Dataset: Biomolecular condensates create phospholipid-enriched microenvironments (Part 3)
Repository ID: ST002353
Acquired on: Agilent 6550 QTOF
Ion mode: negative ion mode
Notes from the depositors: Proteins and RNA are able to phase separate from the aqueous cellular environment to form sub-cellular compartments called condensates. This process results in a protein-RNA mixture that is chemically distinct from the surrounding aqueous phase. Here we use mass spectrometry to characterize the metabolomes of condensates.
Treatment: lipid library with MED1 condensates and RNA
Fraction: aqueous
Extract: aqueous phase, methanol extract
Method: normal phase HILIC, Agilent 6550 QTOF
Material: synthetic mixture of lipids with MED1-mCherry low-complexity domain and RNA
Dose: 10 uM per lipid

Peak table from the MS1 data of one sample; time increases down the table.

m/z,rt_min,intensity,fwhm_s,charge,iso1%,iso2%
783.997,1.34,2.8e4,6,-,-,-
115.004,1.34,2.7e4,8,-,-,-
100.004,1.34,2.4e4,6,-,-,-
285.134,1.34,2.3e4,9,-,-,-
597.176,1.34,2.0e4,5,-,-,-
477.115,1.34,1.5e4,6,-,-,-
271.083,1.34,1.5e4,4,-,-,-
287.077,1.34,1.1e4,5,-,-,-
467.018,1.34,1.1e4,5,-,-,-
429.015,1.34,1.0e4,5,-,-,-
475.021,1.34,9.8e3,5,-,-,-
316.030,1.34,9.8e3,4,-,-,-
563.021,1.34,9.5e3,5,-,-,-
493.079,1.35,4.4e4,22,-,-,-
155.866,1.35,4.0e4,22,-,-,-
223.134,1.35,2.0e4,17,-,-,-
206.012,1.35,1.8e4,29,-,-,-
142.995,1.35,1.6e4,5,-,-,-
371.181,1.35,1.2e4,8,-,-,-
140.005,1.35,1.2e4,4,-,-,-
287.106,1.37,4.0e4,4,-,-,-
903.334,1.37,3.4e4,8,1,59,53
159.066,1.37,3.3e4,4,-,-,-
449.135,1.37,3.2e4,12,-,-,-
495.302,1.37,3.1e4,6,-,-,-
596.333,1.37,2.6e4,6,-,-,-
564.343,1.37,2.4e4,5,-,-,-
502.147,1.37,2.0e4,4,-,-,-
686.269,1.37,1.3e4,4,-,-,-
862.313,1.39,4.6e4,6,1,50,-
402.135,1.39,3.9e4,5,-,-,-
249.978,1.39,3.2e4,33,-,-,-
467.145,1.39,3.1e4,5,-,-,-
205.160,1.39,2.2e4,4,-,-,-
588.256,1.39,2.0e4,7,-,-,-
406.037,1.39,2.0e4,4,-,-,-
420.145,1.39,1.7e4,5,-,-,-
518.217,1.39,1.6e4,4,-,-,-
415.207,1.39,1.6e4,11,-,-,-
559.238,1.39,1.4e4,4,-,-,-
239.129,1.40,4.7e4,17,-,-,-
221.155,1.40,3.9e4,4,-,-,-
396.998,1.40,3.1e4,6,-,-,-
337.143,1.40,2.6e4,7,-,-,-
572.259,1.40,2.4e4,8,-,-,-
211.134,1.40,1.6e4,7,-,-,-
352.010,1.42,4.2e4,13,-,-,-
530.249,1.42,2.9e4,6,-,-,-
860.534,1.42,2.2e4,6,-,-,-
486.218,1.42,1.6e4,5,-,-,-
298.070,1.42,1.3e4,4,-,-,-
369.982,1.44,4.5e4,5,-,-,-
135.895,1.44,4.2e4,21,-,-,-
640.399,1.44,3.8e4,6,-,-,-
604.259,1.44,3.6e4,12,1,42,-
135.971,1.44,1.6e4,16,-,-,-
137.892,1.44,1.4e4,15,-,-,-
632.291,1.44,1.3e4,7,-,-,-
365.245,1.45,3.9e4,8,-,-,-
214.970,1.45,2.7e4,15,-,-,-
193.087,1.45,2.7e4,9,-,-,-
235.005,1.45,2.6e4,11,-,-,-
403.141,1.45,2.4e4,6,-,-,-
686.420,1.45,2.2e4,4,-,-,-
586.274,1.45,2.2e4,4,-,-,-
310.104,1.45,2.1e4,18,-,-,-
132.900,1.45,1.8e4,19,-,-,-
185.026,1.45,1.7e4,5,-,-,-
700.436,1.45,1.6e4,4,-,-,-
454.169,1.45,1.5e4,6,-,-,-
300.086,1.47,4.7e4,9,-,-,-
278.153,1.47,4.6e4,7,-,-,-
355.061,1.47,4.6e4,8,-,-,-
781.283,1.47,4.5e4,7,1,45,43
317.087,1.47,3.5e4,11,-,-,-
323.997,1.47,3.4e4,8,-,-,-
374.244,1.47,3.4e4,7,-,-,-
165.979,1.47,3.0e4,8,-,-,-
535.245,1.47,2.7e4,7,-,-,-
362.172,1.47,2.3e4,5,-,-,-
280.155,1.47,1.9e4,4,-,-,-
370.289,1.47,1.8e4,4,-,-,-
367.242,1.47,1.4e4,5,-,-,-
162.020,1.47,1.4e4,7,-,-,-
682.221,1.48,4.5e4,6,-,-,-
595.183,1.48,4.3e4,8,-,-,-
341.160,1.48,4.1e4,9,-,-,-
305.188,1.48,3.7e4,6,-,-,-
271.228,1.48,3.3e4,5,-,-,-
551.241,1.48,3.2e4,9,-,-,-
545.179,1.48,3.0e4,9,-,-,-
157.123,1.48,2.7e4,5,-,-,-
599.491,1.48,2.3e4,5,-,-,-
368.183,1.48,1.9e4,4,-,-,-
494.216,1.48,1.7e4,8,-,-,-
485.217,1.48,1.7e4,5,-,-,-
597.181,1.48,1.6e4,5,-,-,-
553.239,1.48,1.4e4,4,-,-,-
577.231,1.48,1.3e4,5,-,-,-
331.148,1.50,4.6e4,5,-,-,-
553.133,1.50,4.4e4,6,-,-,-
463.218,1.50,4.4e4,6,-,-,-
332.136,1.50,3.6e4,4,-,-,-
356.986,1.50,3.6e4,5,-,-,-
313.238,1.50,2.9e4,11,-,-,-
386.283,1.50,2.8e4,5,-,-,-
207.139,1.50,2.5e4,16,-,-,-
323.004,1.50,2.4e4,6,-,-,-
372.164,1.50,2.4e4,12,-,-,-
347.198,1.50,2.3e4,4,-,-,-
384.006,1.50,2.3e4,4,-,-,-
326.140,1.50,2.2e4,4,-,-,-
555.131,1.50,2.1e4,4,-,-,-
354.009,1.50,2.1e4,6,-,-,-
431.312,1.50,1.9e4,11,-,-,-
488.235,1.50,1.7e4,7,-,-,-
327.181,1.50,1.6e4,6,-,-,-
358.984,1.52,3.8e4,5,-,-,-
623.223,1.52,3.7e4,7,1,49,53
485.119,1.52,3.6e4,7,-,-,-
321.008,1.52,3.1e4,9,-,-,-
554.272,1.52,2.9e4,6,-,-,-
483.141,1.52,2.8e4,8,-,-,-
351.044,1.52,2.8e4,17,-,-,-
588.179,1.52,2.7e4,5,-,-,-
418.272,1.52,2.6e4,11,-,-,-
349.211,1.52,2.4e4,9,-,-,-
285.207,1.52,2.4e4,4,-,-,-
241.144,1.52,2.1e4,12,-,-,-
347.007,1.52,2.0e4,28,-,-,-
431.173,1.52,1.8e4,8,-,-,-
355.171,1.52,1.7e4,10,-,-,-
316.038,1.52,1.6e4,10,-,-,-
116.929,1.52,1.6e4,27,-,-,-
463.170,1.52,1.5e4,8,-,-,-
337.202,1.52,1.3e4,5,-,-,-
415.208,1.53,4.4e4,4,-,-,-
169.087,1.53,3.1e4,4,-,-,-
315.254,1.53,2.3e4,5,-,-,-
239.092,1.53,1.9e4,12,-,-,-
434.269,1.53,1.7e4,11,-,-,-
329.037,1.53,1.7e4,13,-,-,-
577.156,1.53,1.6e4,8,-,-,-
335.039,1.53,1.6e4,9,-,-,-
129.021,1.53,1.6e4,5,-,-,-
365.017,1.53,1.5e4,5,-,-,-
367.213,1.53,1.5e4,13,-,-,-
479.204,1.53,1.5e4,8,-,-,-
327.216,1.53,1.3e4,4,-,-,-
548.090,1.55,3.9e4,10,-,-,-
402.277,1.55,3.6e4,8,-,-,-
379.115,1.55,3.2e4,6,-,-,-
349.100,1.55,3.1e4,8,-,-,-
556.287,1.55,3.0e4,5,-,-,-
628.208,1.55,3.0e4,6,-,-,-
700.212,1.55,2.7e4,6,-,-,-
445.235,1.55,2.5e4,8,-,-,-
349.141,1.55,2.3e4,11,-,-,-
447.306,1.55,1.9e4,7,-,-,-
287.222,1.55,1.9e4,7,-,-,-
458.232,1.55,1.7e4,6,-,-,-
367.172,1.55,1.7e4,6,-,-,-
464.171,1.55,1.3e4,7,-,-,-
322.967,1.57,4.3e4,6,-,-,-
426.999,1.57,3.5e4,6,-,-,-
383.024,1.57,3.5e4,5,-,-,-
375.149,1.57,3.5e4,8,-,-,-
241.072,1.57,3.0e4,5,-,-,-
162.984,1.57,2.7e4,8,-,-,-
385.023,1.57,2.4e4,4,-,-,-
144.992,1.57,2.2e4,10,-,-,-
429.006,1.57,2.1e4,7,-,-,-
329.233,1.57,2.1e4,10,-,-,-
155.071,1.57,1.9e4,7,-,-,-
438.029,1.57,1.9e4,4,-,-,-
118.993,1.57,1.7e4,6,-,-,-
380.118,1.57,1.7e4,4,-,-,-
218.964,1.57,1.6e4,6,-,-,-
373.013,1.57,1.5e4,11,-,-,-
346.008,1.57,1.4e4,10,-,-,-
357.188,1.57,1.2e4,6,-,-,-
289.168,1.58,4.5e4,6,-,-,-
380.976,1.58,4.0e4,7,-,-,-
489.136,1.58,3.7e4,10,-,-,-
345.119,1.58,3.7e4,5,-,-,-
213.077,1.58,3.7e4,8,-,-,-
247.093,1.58,3.0e4,17,-,-,-
443.105,1.58,3.0e4,6,-,-,-
350.108,1.58,2.8e4,8,-,-,-
320.953,1.58,2.7e4,5,-,-,-
393.134,1.58,2.7e4,8,-,-,-
549.121,1.58,2.6e4,5,-,-,-
637.211,1.58,2.4e4,6,-,-,-
299.113,1.58,2.4e4,7,-,-,-
387.161,1.58,2.4e4,10,-,-,-
365.207,1.58,2.3e4,9,-,-,-
287.078,1.58,2.0e4,8,-,-,-
382.972,1.58,2.0e4,5,-,-,-
369.190,1.58,1.9e4,12,-,-,-
357.118,1.58,1.9e4,11,-,-,-
